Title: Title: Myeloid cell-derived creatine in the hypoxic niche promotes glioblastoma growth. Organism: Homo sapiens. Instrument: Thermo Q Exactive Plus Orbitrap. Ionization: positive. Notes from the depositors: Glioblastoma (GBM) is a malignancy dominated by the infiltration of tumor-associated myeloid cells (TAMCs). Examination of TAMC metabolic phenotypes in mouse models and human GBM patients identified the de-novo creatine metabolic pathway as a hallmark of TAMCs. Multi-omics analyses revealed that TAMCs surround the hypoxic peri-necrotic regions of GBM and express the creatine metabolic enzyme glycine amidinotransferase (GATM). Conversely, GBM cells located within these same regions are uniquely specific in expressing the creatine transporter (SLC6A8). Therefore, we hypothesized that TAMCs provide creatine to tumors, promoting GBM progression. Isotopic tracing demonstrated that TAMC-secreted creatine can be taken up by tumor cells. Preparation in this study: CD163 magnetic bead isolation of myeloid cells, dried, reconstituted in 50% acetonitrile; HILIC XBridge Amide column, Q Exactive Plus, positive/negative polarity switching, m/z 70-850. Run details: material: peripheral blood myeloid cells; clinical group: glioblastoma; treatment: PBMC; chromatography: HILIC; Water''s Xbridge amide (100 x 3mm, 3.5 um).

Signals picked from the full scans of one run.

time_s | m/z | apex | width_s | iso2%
934 | 77.0709 | 8.6e4 | 10 | -
934 | 176.0919 | 1.5e4 | 38 | -
934 | 684.4872 | 1.4e4 | 42 | -
934 | 93.0448 | 1.4e4 | 46 | -
934 | 102.0743 | 1.2e4 | 42 | -
934 | 545.9591 | 1.1e4 | 14 | -
936 | 310.8286 | 5.7e4 | 177 | -
936 | 222.0292 | 4.0e4 | 75 | -
936 | 142.1227 | 1.5e4 | 56 | -
936 | 304.0320 | 1.5e4 | 52 | -
936 | 197.1285 | 1.3e4 | 81 | -
938 | 298.1860 | 1.6e4 | 46 | -
938 | 230.2116 | 1.4e4 | 24 | -
938 | 106.9715 | 1.4e4 | 26 | -
938 | 75.0917 | 1.0e4 | 20 | -
938 | 310.0974 | 1.0e4 | 16 | -
940 | 391.0658 | 1.5e4 | 20 | -
940 | 234.8519 | 1.1e4 | 28 | -
942 | 304.1753 | 1.3e4 | 18 | -
942 | 86.0713 | 1.1e4 | 48 | -
942 | 213.1525 | 1.0e4 | 30 | -
944 | 705.0291 | 1.5e5 | 12 | -
944 | 278.9554 | 1.9e4 | 50 | -
944 | 138.0662 | 1.1e4 | 24 | -
944 | 162.0760 | 1.1e4 | 24 | -
946 | 77.0710 | 8.7e4 | 12 | -
946 | 316.8654 | 2.9e4 | 133 | -
946 | 430.7876 | 2.7e4 | 161 | -
946 | 89.0708 | 2.4e4 | 14 | -
946 | 185.1285 | 1.4e4 | 28 | -
946 | 225.0012 | 1.4e4 | 20 | -
946 | 508.3847 | 9.4e3 | 14 | -
948 | 405.2098 | 1.7e4 | 22 | -
948 | 344.3155 | 1.6e4 | 68 | -
948 | 216.1957 | 1.3e4 | 24 | -
948 | 370.8405 | 1.2e4 | 18 | -
950 | 74.0601 | 2.4e5 | 22 | -
950 | 372.8316 | 2.0e4 | 44 | -
950 | 356.8756 | 1.4e4 | 24 | -
950 | 137.0588 | 1.3e4 | 54 | -
950 | 473.2642 | 1.1e4 | 24 | -
952 | 154.0974 | 1.9e4 | 52 | -
952 | 124.0393 | 1.2e4 | 48 | -
952 | 174.1600 | 1.1e4 | 12 | -
952 | 133.0859 | 1.0e4 | 18 | -
952 | 114.1277 | 1.0e4 | 20 | -
954 | 146.9803 | 1.3e4 | 14 | -
954 | 112.0757 | 1.2e4 | 28 | -
954 | 158.0964 | 9.8e3 | 26 | -
956 | 89.0708 | 2.7e4 | 40 | -
956 | 358.0296 | 1.3e4 | 8 | -
956 | 138.9383 | 1.3e4 | 12 | -
956 | 163.1330 | 1.2e4 | 18 | -
956 | 458.3469 | 1.2e4 | 12 | -
958 | 123.1204 | 2.3e4 | 22 | -
958 | 265.2123 | 1.7e4 | 89 | -
958 | 259.0603 | 1.4e4 | 14 | -
958 | 266.1517 | 1.3e4 | 46 | -
958 | 150.1125 | 1.3e4 | 44 | -
958 | 264.2170 | 1.2e4 | 10 | -
958 | 314.2800 | 1.1e4 | 16 | -
958 | 125.0903 | 9.8e3 | 16 | -
960 | 77.0710 | 7.9e4 | 18 | -
960 | 313.8904 | 1.6e4 | 75 | -
960 | 202.1074 | 1.5e4 | 83 | -
960 | 161.0920 | 1.4e4 | 58 | -
960 | 179.1179 | 1.1e4 | 16 | -
962 | 141.1386 | 1.6e4 | 44 | -
962 | 445.3350 | 1.1e4 | 40 | -
964 | 744.4002 | 3.4e4 | 8 | -
964 | 83.0517 | 1.4e4 | 16 | -
964 | 143.1179 | 1.3e4 | 22 | -
964 | 83.0806 | 1.2e4 | 10 | -
964 | 286.2375 | 1.1e4 | 80 | -
964 | 204.0867 | 9.1e3 | 12 | -
966 | 372.3469 | 1.9e4 | 68 | -
966 | 245.2464 | 1.7e4 | 26 | -
966 | 185.1285 | 1.6e4 | 28 | -
966 | 215.1577 | 1.6e4 | 75 | -
966 | 297.9997 | 1.4e4 | 100 | -
966 | 171.0764 | 1.4e4 | 77 | -
966 | 147.9981 | 1.3e4 | 50 | -
966 | 201.1234 | 1.3e4 | 28 | -
966 | 85.0760 | 1.3e4 | 50 | -
966 | 304.2485 | 1.1e4 | 12 | -
966 | 171.1321 | 1.1e4 | 18 | -
968 | 837.4321 | 4.0e4 | 12 | -
968 | 297.9164 | 2.6e4 | 40 | -
968 | 214.8362 | 1.9e4 | 30 | -
968 | 341.2182 | 1.4e4 | 66 | -
968 | 190.1437 | 1.3e4 | 8 | -
968 | 529.9847 | 1.0e4 | 14 | -
968 | 258.1700 | 1.0e4 | 18 | -
970 | 717.6129 | 8.4e4 | 8 | -
970 | 717.8635 | 8.3e4 | 10 | -
970 | 120.0808 | 1.8e4 | 209 | -
970 | 170.8543 | 1.6e4 | 20 | -
970 | 374.3626 | 1.6e4 | 82 | -
970 | 126.0913 | 1.5e4 | 36 | -
970 | 96.9277 | 1.3e4 | 70 | -
970 | 126.0754 | 1.2e4 | 14 | -
970 | 416.3733 | 1.0e4 | 24 | -
970 | 187.0965 | 9.7e3 | 24 | -
972 | 77.0710 | 7.7e4 | 14 | -
972 | 130.1227 | 9.6e3 | 30 | -
975 | 258.2792 | 1.8e4 | 28 | -
975 | 301.2597 | 1.8e4 | 18 | -
975 | 98.0713 | 1.4e4 | 30 | -
975 | 164.0918 | 1.4e4 | 38 | -
975 | 552.4106 | 1.3e4 | 32 | -
975 | 414.2149 | 9.1e3 | 10 | -
975 | 188.1645 | 9.1e3 | 16 | -
977 | 117.1135 | 2.1e5 | 58 | -
977 | 83.0630 | 4.7e4 | 28 | -
977 | 198.8760 | 3.2e4 | 48 | -
977 | 123.1204 | 3.0e4 | 16 | -
977 | 186.1489 | 2.2e4 | 20 | -
977 | 332.8107 | 2.0e4 | 125 | -
977 | 106.9716 | 1.8e4 | 30 | -
977 | 170.0810 | 1.6e4 | 24 | -
977 | 151.0616 | 1.5e4 | 14 | -
977 | 175.1078 | 1.4e4 | 26 | -
977 | 148.1719 | 1.4e4 | 32 | -
977 | 173.0784 | 1.3e4 | 52 | -
977 | 163.0865 | 1.2e4 | 14 | -
977 | 102.1278 | 1.1e4 | 18 | -
979 | 128.0818 | 2.3e4 | 197 | -
979 | 368.7872 | 2.2e4 | 123 | -
979 | 272.2334 | 2.0e4 | 185 | -
979 | 171.0764 | 1.4e4 | 14 | -
979 | 370.7849 | 1.3e4 | 14 | -
979 | 118.1226 | 1.2e4 | 42 | -
979 | 180.0444 | 9.0e3 | 42 | -
981 | 95.0604 | 4.4e5 | 32 | -
981 | 82.9449 | 2.9e4 | 64 | -
981 | 146.1605 | 1.9e4 | 22 | -
981 | 280.2118 | 1.6e4 | 95 | -
981 | 296.3060 | 1.4e4 | 36 | -
981 | 195.9683 | 1.2e4 | 10 | -
983 | 306.7870 | 1.3e4 | 40 | -
985 | 77.0709 | 8.7e4 | 8 | -
985 | 254.8366 | 1.9e4 | 123 | -
985 | 160.1808 | 1.4e4 | 14 | -
985 | 238.8625 | 1.3e4 | 32 | -
987 | 146.1590 | 2.1e4 | 34 | -
987 | 354.8213 | 1.1e4 | 26 | -
989 | 391.0655 | 1.5e4 | 44 | -
989 | 197.1284 | 1.1e4 | 22 | -
991 | 332.8849 | 1.6e4 | 60 | -
991 | 310.1146 | 1.4e4 | 22 | -
991 | 190.1437 | 1.2e4 | 20 | -
991 | 200.1111 | 1.1e4 | 24 | -
993 | 316.9108 | 2.1e4 | 215 | -
993 | 132.0848 | 1.6e4 | 22 | -
993 | 75.0634 | 1.3e4 | 48 | -
993 | 174.1488 | 1.3e4 | 14 | -
993 | 502.0023 | 1.3e4 | 32 | -
993 | 134.1062 | 1.1e4 | 30 | -
995 | 95.0604 | 4.1e5 | 56 | -
995 | 230.1499 | 1.5e4 | 52 | -
997 | 145.1335 | 2.1e4 | 179 | -
997 | 354.8664 | 1.7e4 | 199 | -
997 | 115.0632 | 1.7e4 | 74 | -
997 | 190.1074 | 1.4e4 | 38 | -
997 | 102.0743 | 1.1e4 | 18 | -
999 | 356.8758 | 1.5e4 | 42 | -
1001 | 180.9039 | 1.1e5 | 316 | -
1001 | 140.0016 | 8.6e4 | 159 | -
1001 | 259.9609 | 2.7e4 | 221 | -
1001 | 196.9523 | 1.9e4 | 90 | -
1001 | 356.8578 | 1.7e4 | 175 | -
1001 | 171.0764 | 1.5e4 | 16 | -
1001 | 341.2180 | 1.5e4 | 24 | -
1001 | 178.8734 | 1.5e4 | 32 | -
1001 | 396.8310 | 1.4e4 | 14 | -
1001 | 147.9980 | 1.3e4 | 10 | -
1001 | 168.1131 | 1.3e4 | 18 | -
1001 | 437.0428 | 1.3e4 | 18 | -
1001 | 131.0896 | 1.2e4 | 24 | -
1001 | 211.1075 | 1.1e4 | 8 | -
1001 | 176.1394 | 1.1e4 | 46 | -
1001 | 151.0616 | 1.0e4 | 18 | -
1001 | 204.0867 | 9.7e3 | 22 | -
1003 | 83.0577 | 4.3e4 | 56 | -
1003 | 153.0655 | 1.8e4 | 38 | -
1003 | 313.8903 | 1.8e4 | 38 | -
1003 | 201.0264 | 1.5e4 | 87 | -
1003 | 290.8131 | 1.5e4 | 28 | -
1003 | 325.1609 | 1.5e4 | 22 | -
1003 | 172.8516 | 9.4e3 | 16 | -
1005 | 301.1869 | 1.7e4 | 147 | -
1005 | 123.9408 | 1.6e4 | 58 | -
1005 | 170.8543 | 1.5e4 | 44 | -
1005 | 266.1516 | 1.4e4 | 28 | -
1005 | 405.2097 | 1.2e4 | 24 | -
1007 | 229.1990 | 2.1e4 | 130 | -
1007 | 87.0553 | 1.4e4 | 14 | -
1007 | 234.8339 | 1.1e4 | 52 | -
1009 | 89.0703 | 2.2e4 | 12 | -
1011 | 74.0600 | 2.4e5 | 36 | -
1011 | 77.0710 | 8.6e4 | 28 | -
1011 | 337.1426 | 2.2e4 | 130 | -
1011 | 149.0809 | 1.3e4 | 28 | -
1011 | 141.1386 | 1.3e4 | 12 | -
1011 | 502.3734 | 1.2e4 | 16 | -
1013 | 113.1073 | 1.7e5 | 185 | -
1013 | 330.3360 | 1.0e4 | 22 | -
1015 | 288.2537 | 1.9e4 | 162 | -
1015 | 132.0968 | 1.6e4 | 78 | -
1015 | 234.8519 | 1.5e4 | 86 | -
1015 | 133.0761 | 1.1e4 | 16 | -
1017 | 146.1710 | 1.8e4 | 10 | -
1017 | 124.0393 | 1.5e4 | 54 | -
1017 | 220.9254 | 1.5e4 | 42 | -
1017 | 118.1226 | 1.3e4 | 34 | -
1017 | 126.0913 | 1.2e4 | 28 | -
1017 | 86.0712 | 1.2e4 | 24 | -
1019 | 79.0416 | 1.6e4 | 30 | -
1019 | 130.1057 | 1.3e4 | 20 | -
1019 | 173.0784 | 1.2e4 | 18 | -
1019 | 180.1130 | 1.1e4 | 18 | -
1021 | 117.1134 | 2.3e5 | 48 | -
1021 | 332.8393 | 2.2e4 | 28 | -
1021 | 202.1074 | 1.6e4 | 48 | -
1021 | 107.0603 | 1.1e4 | 16 | -
1021 | 175.0965 | 1.0e4 | 12 | -
1023 | 252.8733 | 3.9e4 | 78 | -
1023 | 245.2205 | 2.2e4 | 10 | -
1023 | 265.2122 | 1.6e4 | 26 | -
1025 | 89.0707 | 2.4e4 | 24 | -
1025 | 80.0369 | 1.8e4 | 34 | -
1025 | 183.1240 | 1.7e4 | 60 | -
1025 | 197.1283 | 1.7e4 | 16 | -
1025 | 258.8811 | 1.7e4 | 18 | -
1025 | 338.1740 | 1.4e4 | 28 | -
1025 | 216.1957 | 1.4e4 | 50 | -
1025 | 162.0760 | 1.3e4 | 52 | -
1027 | 153.0659 | 1.9e4 | 22 | -
1027 | 332.8848 | 1.5e4 | 32 | -
1027 | 437.0426 | 1.1e4 | 34 | -
1027 | 138.0661 | 1.1e4 | 16 | -
1027 | 215.1390 | 1.0e4 | 24 | -
1027 | 420.3182 | 1.0e4 | 16 | -
1027 | 163.0864 | 1.0e4 | 18 | -
1029 | 193.1546 | 1.1e5 | 24 | -
1029 | 161.0920 | 1.8e4 | 30 | -
1029 | 130.0974 | 1.6e4 | 34 | -
1029 | 306.7870 | 1.3e4 | 20 | -
1029 | 146.0599 | 1.2e4 | 26 | -
1029 | 391.2841 | 1.2e4 | 20 | -
1031 | 148.1718 | 1.3e4 | 20 | -
1031 | 186.9953 | 1.3e4 | 42 | -
1031 | 185.1284 | 1.2e4 | 58 | -
1031 | 391.0657 | 1.2e4 | 20 | -
1033 | 332.8106 | 2.0e4 | 82 | -
1033 | 298.1859 | 1.8e4 | 112 | -
1033 | 147.9981 | 1.3e4 | 38 | -
1033 | 367.0935 | 1.3e4 | 26 | -
1033 | 198.1277 | 9.5e3 | 30 | -
1035 | 89.0708 | 2.7e4 | 20 | -
1035 | 358.0294 | 2.0e4 | 100 | -
1035 | 212.8389 | 1.7e4 | 20 | -
1035 | 125.0903 | 1.6e4 | 52 | -
1035 | 248.1857 | 1.6e4 | 52 | -
1035 | 301.2594 | 1.5e4 | 14 | -
1035 | 230.8101 | 1.3e4 | 20 | -
1037 | 266.1517 | 1.6e4 | 80 | -
1037 | 102.0743 | 1.4e4 | 20 | -
1039 | 162.1124 | 2.7e4 | 32 | -
1039 | 146.0270 | 2.1e4 | 189 | -
1039 | 151.0616 | 2.0e4 | 52 | -
1039 | 170.0812 | 1.7e4 | 36 | -
1039 | 194.1288 | 1.6e4 | 121 | -
1039 | 290.2689 | 1.6e4 | 141 | -
1039 | 341.2178 | 1.4e4 | 20 | -
1039 | 330.3363 | 1.3e4 | 18 | -
1039 | 216.1594 | 1.2e4 | 14 | -
1041 | 709.9327 | 1.1e5 | 10 | -
1041 | 828.0867 | 9.7e4 | 8 | -
1041 | 827.9203 | 8.5e4 | 10 | -
1041 | 710.2189 | 7.2e4 | 10 | -
1041 | 372.8316 | 2.1e4 | 126 | -
1041 | 621.5668 | 1.6e4 | 14 | -
1041 | 381.3270 | 1.5e4 | 26 | -
1041 | 150.1124 | 1.4e4 | 60 | -
1041 | 144.0479 | 1.0e4 | 18 | -
1043 | 709.7893 | 8.0e4 | 8 | -
1043 | 710.3611 | 4.3e4 | 10 | -
1043 | 276.2168 | 1.6e4 | 78 | -
1043 | 728.5126 | 1.3e4 | 26 | -
1045 | 245.2465 | 2.9e4 | 100 | -
1045 | 214.8499 | 2.0e4 | 203 | -
1045 | 280.2116 | 1.4e4 | 18 | -
1045 | 230.1499 | 1.4e4 | 22 | -
1045 | 420.3185 | 1.4e4 | 32 | -
1047 | 77.0709 | 8.7e4 | 10 | -
1047 | 487.2134 | 5.9e4 | 18 | -
1047 | 114.8926 | 4.0e4 | 110 | -
1047 | 200.1111 | 1.4e4 | 22 | -
1047 | 316.9609 | 1.2e4 | 24 | -
1047 | 336.8393 | 1.1e4 | 22 | -
1049 | 83.0579 | 3.8e4 | 76 | -
1049 | 152.1281 | 2.2e4 | 110 | -
1049 | 149.0709 | 1.9e4 | 56 | -
1049 | 174.1601 | 1.2e4 | 14 | -
1049 | 101.1154 | 1.2e4 | 16 | -
1051 | 95.0604 | 3.7e5 | 24 | -
1051 | 146.1590 | 2.7e4 | 64 | -
1051 | 245.2204 | 2.5e4 | 24 | -
1051 | 132.0968 | 1.7e4 | 12 | -
1051 | 306.2637 | 1.2e4 | 22 | -
1051 | 130.1227 | 1.1e4 | 30 | -
1053 | 172.8515 | 1.5e4 | 20 | -
1053 | 226.0477 | 1.3e4 | 34 | -
1055 | 215.1576 | 1.7e4 | 96 | -
1055 | 153.0657 | 1.6e4 | 54 | -
1057 | 186.9952 | 1.5e4 | 44 | -
1057 | 75.0634 | 1.3e4 | 20 | -
1057 | 112.0757 | 1.1e4 | 30 | -
1059 | 118.1168 | 1.3e4 | 30 | -
1059 | 264.2168 | 1.1e4 | 34 | -
1061 | 112.8957 | 1.2e5 | 197 | -
1061 | 146.1707 | 2.6e4 | 46 | -
1061 | 123.9407 | 1.9e4 | 48 | -
1061 | 430.7885 | 1.6e4 | 28 | -
1061 | 126.0743 | 1.3e4 | 28 | -
1061 | 139.9147 | 1.2e4 | 40 | -
1061 | 106.0511 | 1.2e4 | 26 | -
1063 | 195.0877 | 2.0e4 | 179 | -
1063 | 313.8903 | 1.3e4 | 36 | -
1063 | 105.0740 | 1.2e4 | 26 | -
1063 | 151.1230 | 1.0e4 | 10 | -
1063 | 194.8987 | 9.6e3 | 30 | -
1065 | 190.1073 | 1.3e4 | 74 | -
1065 | 79.0416 | 1.3e4 | 54 | -
1067 | 341.2178 | 1.5e4 | 26 | -
1067 | 163.0865 | 1.4e4 | 44 | -
1067 | 296.8530 | 1.2e4 | 16 | -
1067 | 138.0661 | 1.1e4 | 28 | -
1067 | 182.0810 | 1.0e4 | 16 | -
1069 | 248.1857 | 1.2e4 | 34 | -
1069 | 433.3306 | 9.8e3 | 18 | -
1069 | 60.4847 | 9.0e3 | 16 | -
1071 | 274.8552 | 1.8e4 | 118 | -
1071 | 306.7870 | 1.2e4 | 36 | -
1071 | 180.0443 | 1.0e4 | 28 | -
1073 | 133.0859 | 1.5e4 | 12 | -
1073 | 332.8847 | 1.1e4 | 22 | -
1075 | 200.8938 | 1.5e4 | 58 | -
1075 | 162.0760 | 1.2e4 | 26 | -
1075 | 245.0425 | 1.1e4 | 20 | -
1075 | 112.0869 | 1.1e4 | 24 | -
1075 | 240.1522 | 1.0e4 | 20 | -
1077 | 180.1017 | 1.3e4 | 84 | -
1077 | 158.0963 | 1.2e4 | 14 | -
1077 | 437.0428 | 1.1e4 | 26 | -
1079 | 194.1288 | 1.4e4 | 12 | -
1079 | 344.3155 | 1.3e4 | 36 | -
1081 | 95.0603 | 3.9e5 | 24 | -
1081 | 89.0709 | 3.2e4 | 50 | -
1081 | 146.1597 | 3.1e4 | 72 | -
1081 | 189.1232 | 1.9e4 | 126 | -
1081 | 96.9277 | 1.7e4 | 60 | -
1081 | 202.1438 | 1.4e4 | 74 | -
1081 | 179.9943 | 1.3e4 | 26 | -
1081 | 161.0919 | 1.2e4 | 24 | -
1081 | 306.2636 | 1.1e4 | 18 | -
1081 | 213.9343 | 1.1e4 | 12 | -
1081 | 80.0369 | 9.6e3 | 24 | -
1083 | 90.0913 | 2.4e5 | 12 | -
1083 | 83.0628 | 4.2e4 | 30 | -
1083 | 245.2463 | 3.1e4 | 24 | -
1083 | 270.8105 | 1.7e4 | 179 | -
1083 | 83.0516 | 1.4e4 | 20 | -
1083 | 133.0970 | 1.2e4 | 24 | -
1083 | 105.0443 | 1.2e4 | 16 | -
1085 | 150.1124 | 1.4e4 | 20 | -
1085 | 286.2375 | 1.2e4 | 46 | -
1085 | 101.1154 | 9.9e3 | 20 | -
1087 | 146.1594 | 2.8e4 | 34 | -
1087 | 314.2692 | 1.2e4 | 10 | -
1087 | 158.0123 | 1.0e4 | 12 | -
1089 | 174.1278 | 2.4e4 | 50 | -
1089 | 180.0444 | 1.2e4 | 12 | -
1089 | 220.9251 | 1.0e4 | 14 | -
1089 | 180.1129 | 9.6e3 | 18 | -
1093 | 186.1489 | 2.0e4 | 134 | -
1093 | 234.8339 | 1.9e4 | 78 | -
1093 | 164.0818 | 1.8e4 | 176 | -
1093 | 106.9715 | 1.5e4 | 104 | -
1093 | 457.3036 | 1.2e4 | 30 | -
1095 | 77.0709 | 1.1e5 | 22 | -
1095 | 176.0916 | 1.1e4 | 28 | -
1097 | 137.9484 | 1.7e4 | 116 | -
1097 | 146.1733 | 1.3e4 | 22 | -
1099 | 381.3270 | 2.4e4 | 16 | -
1099 | 179.9944 | 1.2e4 | 20 | -
1099 | 420.3187 | 1.2e4 | 26 | -
1101 | 126.0743 | 1.1e4 | 14 | -
1101 | 83.0401 | 9.0e3 | 32 | -
